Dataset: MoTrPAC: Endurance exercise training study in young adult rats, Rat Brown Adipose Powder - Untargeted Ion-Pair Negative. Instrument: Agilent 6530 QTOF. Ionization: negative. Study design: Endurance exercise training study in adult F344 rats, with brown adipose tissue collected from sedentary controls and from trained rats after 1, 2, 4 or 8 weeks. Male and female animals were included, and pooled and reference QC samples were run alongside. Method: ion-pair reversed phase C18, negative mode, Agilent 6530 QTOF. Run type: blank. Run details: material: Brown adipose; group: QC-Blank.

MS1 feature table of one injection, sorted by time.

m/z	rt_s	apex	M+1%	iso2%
478.978	8	2.2e3	-	-
484.974	10	1.8e3	-	-
362.292	11	1.9e3	-	-
594.934	11	1.9e3	-	-
366.925	12	1.5e3	-	-
714.954	12	1.3e3	-	-
708.884	13	1.4e3	-	-
252.972	14	1.3e3	-	-
630.884	14	1.3e3	-	-
301.008	14	1.2e3	-	-
650.928	15	1.5e3	-	-
580.928	15	1.3e3	-	-
526.954	15	1.2e3	-	-
360.970	16	1.2e3	-	-
545.007	17	1.9e3	-	-
119.036	18	2.7e3	-	-
155.072	18	2.4e3	-	-
159.104	18	1.7e3	-	-
103.041	18	1.5e3	-	-
634.930	19	1.6e3	-	-
496.934	19	1.4e3	-	-
376.958	19	1.3e3	-	-
720.971	19	1.2e3	-	-
524.973	20	1.3e3	-	-
454.914	21	1.2e3	-	-
530.915	22	2.1e3	-	-
626.875	22	1.4e3	-	-
714.959	22	1.4e3	-	-
550.949	22	1.4e3	-	-
652.903	22	1.4e3	-	-
548.878	22	1.2e3	-	-
370.918	23	2.1e3	-	-
520.959	23	1.8e3	-	-
694.910	23	1.7e3	-	-
544.998	24	2.3e3	-	-
582.958	24	1.6e3	-	-
376.965	24	1.2e3	-	-
578.929	25	2.2e3	-	-
676.929	25	1.4e3	-	-
238.969	25	1.3e3	-	-
620.923	26	1.6e3	-	-
602.960	26	1.4e3	-	-
451.027	26	1.4e3	-	-
560.946	26	1.2e3	-	-
634.887	27	1.9e3	-	-
740.935	27	1.5e3	-	-
572.939	27	1.5e3	-	-
508.950	27	1.4e3	-	-
704.963	27	1.3e3	-	-
596.942	28	1.9e3	-	-
652.914	28	1.7e3	-	-
636.881	28	1.6e3	-	-
212.921	28	1.5e3	-	-
712.876	28	1.3e3	-	-
393.965	28	1.3e3	-	-
537.916	28	1.2e3	-	-
420.932	29	1.3e3	-	-
548.887	29	1.2e3	-	-
530.906	30	1.9e3	-	-
548.968	30	1.3e3	-	-
265.003	30	1.3e3	-	-
752.876	30	1.2e3	-	-
382.984	31	2.7e3	-	-
638.960	31	2.0e3	-	-
816.909	31	1.4e3	-	-
602.948	31	1.3e3	-	-
513.952	31	1.3e3	-	-
704.976	32	1.4e3	-	-
496.926	32	1.4e3	-	-
696.911	32	1.3e3	-	-
622.967	33	2.1e3	-	-
608.910	33	1.6e3	-	-
318.264	33	1.5e3	-	-
740.927	33	1.3e3	-	-
368.919	34	2.9e3	-	-
478.972	34	2.1e3	-	-
494.931	34	1.7e3	-	-
818.908	34	1.3e3	-	-
596.956	35	2.0e3	-	-
560.951	35	1.8e3	-	-
502.941	35	1.8e3	-	-
169.048	35	1.3e3	-	-
562.984	36	2.4e3	-	-
734.906	36	1.8e3	-	-
718.916	36	1.3e3	-	-
620.917	37	1.3e3	-	-
624.945	37	1.2e3	-	-
660.919	37	1.2e3	-	-
636.902	38	2.0e3	-	-
634.906	38	1.9e3	-	-
632.882	38	1.3e3	-	-
670.849	39	1.3e3	-	-
212.917	39	1.3e3	-	-
644.942	39	1.2e3	-	-
494.936	40	2.3e3	-	-
652.905	40	1.6e3	-	-
276.941	40	1.3e3	-	-
87.045	40	1.3e3	-	-
457.998	40	1.3e3	-	-
574.956	41	3.3e3	-	-
458.967	41	1.9e3	-	-
550.949	41	1.8e3	-	-
472.967	41	1.7e3	-	-
520.957	41	1.4e3	-	-
756.951	41	1.2e3	-	-
616.927	42	3.6e3	-	-
382.985	42	2.2e3	-	-
634.934	42	2.2e3	-	-
524.967	42	1.4e3	-	-
602.948	42	1.3e3	-	-
219.976	43	1.6e3	-	-
642.941	43	1.4e3	-	-
535.915	43	1.4e3	-	-
475.971	43	1.3e3	-	-
238.969	43	1.2e3	-	-
358.966	44	2.4e3	-	-
540.926	44	1.5e3	-	-
676.928	44	1.4e3	-	-
712.887	44	1.2e3	-	-
499.986	45	1.6e3	-	-
732.930	45	1.4e3	-	-
722.945	46	1.2e3	-	-
696.912	47	1.2e3	-	-
594.934	48	2.1e3	-	-
710.887	48	1.5e3	-	-
524.972	49	1.6e3	-	-
650.934	49	1.5e3	-	-
212.921	49	1.4e3	-	-
496.931	49	1.4e3	-	-
481.990	49	1.2e3	-	-
554.886	50	2.1e3	-	-
640.960	50	2.0e3	-	-
736.901	50	1.5e3	-	-
654.887	50	1.3e3	-	-
368.918	51	3.0e3	-	-
202.988	51	1.7e3	-	-
776.899	51	1.4e3	-	-
341.998	51	1.4e3	-	-
792.900	51	1.3e3	-	-
452.918	52	2.5e3	-	-
538.917	52	1.3e3	-	-
712.872	52	1.3e3	-	-
368.153	53	1.8e3	-	-
416.937	53	1.8e3	-	-
336.971	53	1.5e3	-	-
702.921	53	1.3e3	-	-
438.959	53	1.3e3	-	-
630.867	53	1.2e3	-	-
1037.931	54	3.2e3	-	-
562.985	54	2.9e3	-	-
99.926	54	1.8e3	-	-
458.966	54	1.7e3	-	-
456.929	54	1.6e3	-	-
526.911	54	1.3e3	-	-
454.174	54	1.3e3	-	-
212.918	57	1.4e3	-	-
494.933	58	2.1e3	-	-
632.887	58	1.9e3	-	-
219.978	58	1.4e3	-	-
158.939	59	3.5e3	-	-
216.854	59	2.4e3	-	-
614.920	59	2.4e3	-	-
694.907	59	1.9e3	-	-
984.975	62	3.6e3	-	-
447.020	62	3.5e3	-	-
807.115	63	3.2e3	-	-
969.982	64	3.5e3	94	-
725.115	64	2.9e3	-	-
566.985	65	3.2e3	-	-
924.005	65	2.9e3	-	-
930.955	65	2.6e3	-	-
610.964	66	3.6e3	-	-
1000.980	66	3.5e3	-	-
698.934	68	3.7e3	-	-
600.952	68	3.3e3	-	-
382.013	68	2.6e3	-	-
490.986	68	2.5e3	-	-
408.982	68	1.7e3	-	-
176.989	69	3.8e3	-	-
558.961	69	3.8e3	-	-
540.970	69	3.7e3	-	-
436.948	69	3.2e3	-	-
358.965	69	3.1e3	-	-
458.927	69	2.1e3	-	-
210.924	69	2.0e3	-	-
550.890	69	1.8e3	-	-
632.958	69	1.7e3	-	-
614.921	69	1.6e3	-	-
334.977	70	3.6e3	-	-
592.940	70	2.8e3	-	-
476.964	70	2.8e3	-	-
158.939	70	2.8e3	-	-
352.948	70	2.6e3	-	-
438.969	70	2.2e3	-	-
374.928	70	2.2e3	-	-
532.922	70	2.0e3	-	-
258.992	70	2.0e3	-	-
245.035	70	1.7e3	-	-
514.955	70	1.7e3	-	-
202.987	70	1.7e3	-	-
